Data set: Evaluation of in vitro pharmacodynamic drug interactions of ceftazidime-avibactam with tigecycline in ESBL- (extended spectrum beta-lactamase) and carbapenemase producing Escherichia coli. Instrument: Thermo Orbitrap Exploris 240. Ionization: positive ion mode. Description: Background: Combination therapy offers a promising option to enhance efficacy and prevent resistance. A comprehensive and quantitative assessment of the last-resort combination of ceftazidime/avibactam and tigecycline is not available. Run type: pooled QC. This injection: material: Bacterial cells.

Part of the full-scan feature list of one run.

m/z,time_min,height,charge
365.207,1.69,7.9e5,-
372.192,1.69,7.1e5,-
197.092,1.69,7.1e5,-
128.070,1.69,7.0e5,-
464.239,1.69,6.9e5,-
468.282,1.69,6.8e5,-
587.365,1.69,6.8e5,-
299.160,1.69,6.4e5,-
450.223,1.69,6.4e5,-
314.171,1.69,6.0e5,-
256.166,1.69,5.9e5,-
270.181,1.69,5.6e5,-
378.201,1.69,5.6e5,-
620.365,1.71,4.3e6,1
669.418,1.71,2.7e6,-
229.118,1.71,2.6e6,-
443.323,1.71,2.6e6,-
683.433,1.71,2.5e6,1
126.055,1.71,2.3e6,-
685.449,1.71,2.2e6,-
572.365,1.71,2.1e6,1
455.323,1.71,1.9e6,-
552.375,1.71,1.8e6,-
482.297,1.71,1.1e6,-
452.277,1.71,1.0e6,-
310.212,1.71,9.1e5,-
249.160,1.71,8.9e5,-
150.091,1.71,8.2e5,-
489.274,1.72,6.3e6,1
185.092,1.72,6.2e6,-
227.103,1.74,5.5e6,-
406.197,1.74,4.7e6,1
195.113,1.74,1.3e6,-
171.149,1.74,1.2e6,-
245.177,1.74,1.1e6,-
330.229,1.74,6.3e5,-
382.140,1.75,3.4e6,1
209.092,1.75,2.8e6,1
784.554,1.75,1.6e6,1
650.375,1.75,9.4e5,-
364.129,1.75,8.3e5,-
226.119,1.75,8.2e5,-
626.317,1.75,7.5e5,1
263.150,1.75,5.9e5,-
768.522,1.77,1.9e6,1
881.605,1.77,1.2e6,1
220.118,1.77,9.8e5,-
156.113,1.77,7.2e5,-
688.504,1.77,6.0e5,-
369.165,1.79,1.1e6,-
655.438,1.79,1.0e6,1
129.066,1.79,8.6e5,-
351.155,1.79,8.2e5,-
245.128,1.79,7.7e5,-
385.197,1.80,5.1e6,1
629.374,1.80,1.3e6,1
176.092,1.80,8.9e5,-
175.108,1.80,7.9e5,-
158.081,1.80,7.4e5,-
756.522,1.80,7.3e5,-
87.100,1.80,5.5e5,-
604.337,1.82,2.1e6,1
516.339,1.82,9.4e5,1
360.159,1.83,4.9e6,1
245.192,1.83,1.3e6,-
560.401,1.83,1.3e6,-
192.102,1.83,1.2e6,-
643.438,1.83,1.2e6,1
483.260,1.83,5.9e5,-
272.160,1.85,2.7e6,1
227.081,1.85,1.7e6,-
602.285,1.85,9.8e5,1
419.181,1.85,9.5e5,-
179.118,1.85,9.0e5,-
489.274,1.86,1.7e6,1
120.081,1.86,1.4e6,-
122.073,1.86,1.3e6,-
167.118,1.86,9.9e5,-
378.148,1.86,8.2e5,-
218.102,1.86,6.7e5,-
523.258,1.86,5.4e5,-
101.107,1.88,2.2e6,-
137.107,1.88,2.0e6,-
149.107,1.88,1.2e6,-
323.139,1.89,1.6e6,1
479.263,1.89,9.3e5,1
463.289,1.91,1.9e6,1
195.076,1.91,1.5e6,-
400.255,1.91,9.4e5,-
212.103,1.91,9.1e5,-
76.039,1.91,6.9e5,-
320.124,1.92,5.2e6,1
122.096,1.92,4.7e6,-
105.070,1.92,4.5e6,1
473.275,1.92,2.1e6,1
302.113,1.92,2.0e6,1
691.449,1.92,9.5e5,-
564.302,1.92,7.0e5,-
132.102,1.94,5.9e6,-
245.149,1.94,4.8e6,1
